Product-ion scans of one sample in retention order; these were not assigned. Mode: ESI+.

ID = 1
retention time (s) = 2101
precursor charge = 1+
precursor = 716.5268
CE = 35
peak_mz	relative abundance
575.4245	999

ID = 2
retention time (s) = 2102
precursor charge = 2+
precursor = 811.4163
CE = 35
peak_mz	relative abundance
736.7642	999
680.2953	532
737.4207	364
1165.5240	242
788.3563	195
681.0869	182
666.3425	175
722.8400	140
793.6562	104
789.0548	103
1222.4797	81
1166.5431	79
728.0253	77
1164.5369	75
1066.5868	66
723.5502	49
1065.4722	43
801.8043	37
308.2462	32
1221.4576	31
1223.6628	31
802.5092	29
792.7385	29
1067.5081	29
794.4857	28
995.3078	27
456.2590	25
538.3122	24
994.2480	21

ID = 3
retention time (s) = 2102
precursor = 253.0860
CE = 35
peak_mz	relative abundance
151.0841	999
197.1516	112
238.0757	99
239.1123	85
185.1726	81
225.2220	49
179.2137	42
235.2404	40
211.1123	27
212.1381	27
103.0548	25
169.0745	24
223.1548	22
106.9985	22

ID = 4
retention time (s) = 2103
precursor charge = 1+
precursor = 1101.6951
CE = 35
peak_mz	relative abundance
666.2599	999
665.2501	762
648.3331	322
1084.4980	312
1044.2856	282
486.1673	242
647.3204	157
485.2314	111
892.4039	96
971.1923	95
607.3557	82
989.5750	79
893.3837	76
608.2484	72
875.0750	62
632.4708	55
487.3346	51
633.3849	44
860.5712	43
339.2821	42
504.2713	40
599.4296	32
598.2283	32
391.1313	31
505.3661	23
392.4228	20

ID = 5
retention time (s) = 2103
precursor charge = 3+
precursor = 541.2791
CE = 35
peak_mz	relative abundance
736.5176	999
491.3253	124
509.6779	81
525.6343	64
680.0051	51
497.8935	37
582.7346	24
737.4498	23

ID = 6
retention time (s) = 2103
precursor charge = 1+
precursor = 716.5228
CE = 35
peak_mz	relative abundance
575.4362	999

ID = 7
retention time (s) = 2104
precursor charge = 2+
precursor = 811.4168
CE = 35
peak_mz	relative abundance
736.7620	999
680.5534	617
737.4812	394
788.4626	272
1165.5020	212
793.7454	141
722.8382	131
1164.4257	122
666.5808	119
679.8218	101
1222.5753	75
728.5064	65
665.8749	60
1066.5352	55
1221.5248	48
723.6151	46
727.7866	46
1223.4879	39
1166.5691	39
995.5066	38
1065.4941	38
802.4599	36
994.4741	28
667.2866	24
1359.6415	24
682.7047	22
1067.5454	22

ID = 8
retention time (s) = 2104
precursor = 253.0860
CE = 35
peak_mz	relative abundance
151.1027	999
235.2849	149
128.9790	125
238.0952	110
239.0258	103
225.1490	87
182.9641	71
197.2479	70
184.9297	51
102.9466	47
179.1376	41
152.0434	40
190.1463	37
207.9520	36
211.0991	30
106.9867	27
105.1062	25
186.0701	25
243.7386	23
153.8145	20

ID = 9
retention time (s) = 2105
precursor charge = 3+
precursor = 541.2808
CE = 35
peak_mz	relative abundance
736.4969	999
491.3155	119
509.7172	82
525.7440	53
680.0159	51
497.9075	34

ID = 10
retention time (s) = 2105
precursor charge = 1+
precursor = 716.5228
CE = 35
peak_mz	relative abundance
575.4128	999

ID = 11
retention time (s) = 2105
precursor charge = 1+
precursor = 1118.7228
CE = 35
peak_mz	relative abundance
1055.2136	999
779.2650	588
938.7327	564
722.6033	524
895.3890	399
956.1270	372
565.8667	307
761.1639	245
666.6131	240
843.0000	223
633.7092	196
851.1953	174
881.6810	171
1101.4049	104
777.0402	104
917.2605	82
339.2702	82
607.5376	52

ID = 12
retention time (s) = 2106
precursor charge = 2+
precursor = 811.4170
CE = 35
peak_mz	relative abundance
736.9235	999
680.5556	381
788.5677	231
1165.5271	166
722.9386	132
679.9096	122
666.2479	106
1066.4298	77
794.0074	59
1164.4921	59
1222.5509	50
666.8685	35
737.8675	35
1166.4734	34
793.2246	33
681.4183	30
727.7802	29
994.5229	27
1221.4778	26
728.5349	25
802.0323	25
1065.4015	24
995.5676	23
671.5580	22
1067.4054	21
308.2987	20

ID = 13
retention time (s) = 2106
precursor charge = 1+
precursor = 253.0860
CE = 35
peak_mz	relative abundance
151.0778	999
225.1464	181
238.1377	114
235.1052	87
151.9860	43
167.1028	43
239.0552	39
166.1187	33
197.2225	25
185.1081	21

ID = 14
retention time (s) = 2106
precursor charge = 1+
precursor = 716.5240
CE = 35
peak_mz	relative abundance
575.5306	999

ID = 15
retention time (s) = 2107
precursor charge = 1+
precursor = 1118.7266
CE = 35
peak_mz	relative abundance
666.2648	999
665.4897	586
779.0070	505
944.3048	456
663.2698	404
681.2249	397
646.2228	317
578.2402	295
485.4835	254
989.3997	231
1100.6887	216

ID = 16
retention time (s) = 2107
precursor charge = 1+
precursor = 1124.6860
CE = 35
peak_mz	relative abundance
1066.5952	999
1065.6027	498
1106.6460	227
1105.7389	129
995.6382	70
994.6606	45
1096.6277	39
1038.7026	39
1067.5239	30
864.5033	24
1095.5923	21

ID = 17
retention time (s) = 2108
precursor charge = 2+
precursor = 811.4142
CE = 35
peak_mz	relative abundance
736.9305	999
680.2634	446
788.5412	182
722.8922	164
1165.4657	134
666.2396	118
681.1164	97
793.5806	86
1164.4791	80
1166.4390	68
1222.5712	65
666.9484	59
1066.3629	57
802.1052	43
1065.3579	40
1221.6575	31
737.9115	31
728.5453	30
994.4756	28
794.4949	27
727.7325	23
308.1858	21
995.5275	20

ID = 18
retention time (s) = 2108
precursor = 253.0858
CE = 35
peak_mz	relative abundance
151.0517	999
238.1654	235
197.2341	117
235.1981	112
224.9772	105
129.0974	97
179.2060	74
103.0740	64
238.8868	63
152.0105	44
194.2032	41
165.1705	33
169.1274	25
141.1739	25
185.0968	23
134.0553	23
95.0569	23
191.1759	21

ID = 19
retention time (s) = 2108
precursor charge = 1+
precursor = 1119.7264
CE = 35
peak_mz	relative abundance
838.4084	999
1062.6118	856
365.2417	800
835.2180	742
827.5388	672
609.3270	641
1075.0094	607
747.4348	605
374.3785	270
846.7373	184

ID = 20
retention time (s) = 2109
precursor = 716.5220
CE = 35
peak_mz	relative abundance
575.4020	999

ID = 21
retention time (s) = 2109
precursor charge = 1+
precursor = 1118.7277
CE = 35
peak_mz	relative abundance
1014.4451	999
1100.4110	819
663.1995	546
666.3244	501
964.0698	475
633.3561	396
779.4281	196

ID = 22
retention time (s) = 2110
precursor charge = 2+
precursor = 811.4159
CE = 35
peak_mz	relative abundance
736.9337	999
680.2868	432
1165.5034	154
680.9638	138
788.4210	120
666.2327	107
722.7869	74
1222.4801	71
789.0778	60
723.4240	59
1164.5022	58
793.8342	57
1066.5870	57
1065.6938	48
1166.5465	48
738.0900	48
727.8392	43
728.5333	41
793.1324	39
995.4551	30
1223.6085	28
1221.4386	26
802.1899	25
456.3159	23
1067.5735	23
308.2708	21
994.5684	20
667.1880	20

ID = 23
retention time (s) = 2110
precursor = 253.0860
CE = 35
peak_mz	relative abundance
151.1528	999
238.1499	129
235.2605	120
210.2247	81
129.1701	81
225.1078	68
179.0101	55
152.1941	45
197.1820	41
167.0940	37
95.1154	35
183.0444	29
207.0652	28
239.1801	21
185.1799	21

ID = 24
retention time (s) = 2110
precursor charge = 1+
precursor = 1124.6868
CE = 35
peak_mz	relative abundance
1066.6223	999
1106.6073	239
1065.6897	195
995.5481	70
1105.8165	43
1096.6233	38
1067.5977	34
1038.7104	33
994.7013	21
864.4985	21

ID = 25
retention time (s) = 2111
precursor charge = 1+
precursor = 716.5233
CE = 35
peak_mz	relative abundance
575.4100	999

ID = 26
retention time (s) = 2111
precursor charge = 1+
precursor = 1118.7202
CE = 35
peak_mz	relative abundance
678.6941	999
989.2574	639
764.3109	468
956.5588	458
682.2988	457
1060.1038	390
955.8907	372
794.4543	344
575.4248	241
666.4669	204
795.3303	193
815.9092	166
633.2772	131
1082.3835	131
1042.4178	101
957.2465	87
827.2905	79

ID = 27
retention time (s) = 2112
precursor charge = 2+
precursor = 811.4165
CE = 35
peak_mz	relative abundance
736.9305	999
680.2407	408
1165.4900	143
680.9695	126
788.2405	118
666.2294	108
722.7913	90
793.6539	82
1222.5219	65
1066.4731	63
1164.5039	54
723.4860	46
1166.5332	45
728.1579	42
666.9976	40
788.8898	35
1065.3848	33
802.2643	30
1221.7096	27
995.3989	26
794.5247	26
671.7526	24
308.1539	23
738.0429	22

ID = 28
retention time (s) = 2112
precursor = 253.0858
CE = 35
peak_mz	relative abundance
151.1041	999
238.1756	219
225.2075	147
197.2024	97
185.0538	72
152.1768	71
239.0716	62
208.0773	60
235.2796	57
210.1705	46
179.0589	38
207.1840	36
77.0350	33
231.8880	29
155.0017	29
103.1276	28
217.0445	22

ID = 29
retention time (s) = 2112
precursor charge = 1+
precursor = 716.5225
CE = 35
peak_mz	relative abundance
575.4476	999

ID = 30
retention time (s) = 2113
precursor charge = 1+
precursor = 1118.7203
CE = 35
peak_mz	relative abundance
1005.2786	999
907.2283	919
1061.7449	866
956.4617	599
851.0315	516
987.8452	346
666.2884	240
783.2140	216
598.5937	180
373.0159	174
779.5129	166
700.5179	83

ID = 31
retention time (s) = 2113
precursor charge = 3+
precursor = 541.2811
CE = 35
peak_mz	relative abundance
736.4852	999
491.3128	129
509.6493	108
525.6782	62
680.0394	42
497.8819	39

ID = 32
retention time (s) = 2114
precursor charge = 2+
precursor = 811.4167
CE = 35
peak_mz	relative abundance
737.1616	999
680.3853	619
736.4528	229
788.4819	205
1165.5238	192
723.1833	148
666.1782	133
793.5303	109
1164.5282	105
728.1500	74
1166.4785	69
1222.6647	68
1066.4476	57
1065.4578	56
802.2433	49
681.3852	43
666.9207	43
1221.5278	43
789.3657	36
1223.6290	29
994.4387	24
780.1596	24
794.5153	24
995.3785	24
722.5107	24
1137.6698	21

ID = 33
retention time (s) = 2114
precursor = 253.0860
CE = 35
peak_mz	relative abundance
151.0976	999
129.0090	124
225.2135	116
238.2064	115
239.2141	77
185.2238	55
235.0457	49
207.2489	45
151.9622	42
167.1211	41
103.0048	38
208.1373	38
211.1309	36
144.8923	24
179.1922	23
119.1033	22
168.9388	21

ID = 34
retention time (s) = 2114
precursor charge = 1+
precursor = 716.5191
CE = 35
peak_mz	relative abundance
575.4247	999

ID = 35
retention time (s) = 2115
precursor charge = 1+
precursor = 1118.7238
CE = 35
peak_mz	relative abundance
1035.7849	999
861.7991	737
818.6321	298
648.4399	268
607.5378	263
615.4084	237
1082.2792	221
840.3090	197
841.7179	133
941.7377	128

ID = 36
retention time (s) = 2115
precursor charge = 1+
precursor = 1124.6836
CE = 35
peak_mz	relative abundance
1066.6177	999
1065.6084	391
1106.5588	254
1105.5947	71
995.7076	58
1096.5935	40
1067.6968	37
1038.6027	35
994.6033	35
864.5891	25

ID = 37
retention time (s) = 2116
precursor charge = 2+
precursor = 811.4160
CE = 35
peak_mz	relative abundance
736.9099	999
680.2322	404
788.5408	170
1165.5256	124
680.9807	122
723.0098	121
1164.5356	86
666.1987	80
793.6601	76
1222.5171	60
1166.4913	60
1066.4806	53
802.0693	47
995.4697	42
737.8479	41
728.5244	39
666.9841	35
1065.4647	33
794.5936	29
1221.6558	27
1223.5781	27
1067.4203	26
727.8863	25
671.6552	23

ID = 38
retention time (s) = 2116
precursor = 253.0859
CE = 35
peak_mz	relative abundance
151.0288	999
238.0840	169
225.0391	92
235.0999	92
128.9247	80
152.1593	76
208.1320	54
167.1837	49
197.1918	39
210.9229	34
223.1939	31
244.1999	27
205.9944	22
236.2078	22

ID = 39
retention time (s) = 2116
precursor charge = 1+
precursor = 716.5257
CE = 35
peak_mz	relative abundance
575.4589	999

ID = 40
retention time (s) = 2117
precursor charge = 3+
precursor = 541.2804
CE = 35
peak_mz	relative abundance
736.5123	999
491.3389	129
509.6631	77
525.7511	53
679.9562	52
497.7368	40
737.3729	21
582.7490	21

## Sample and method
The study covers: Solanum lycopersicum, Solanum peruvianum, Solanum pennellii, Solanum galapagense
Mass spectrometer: LTQ-FT (Thermo Fisher Scientific)
Run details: tissue: fruit; organism: Solanum peruvianum; cultivar: LA0372
Study: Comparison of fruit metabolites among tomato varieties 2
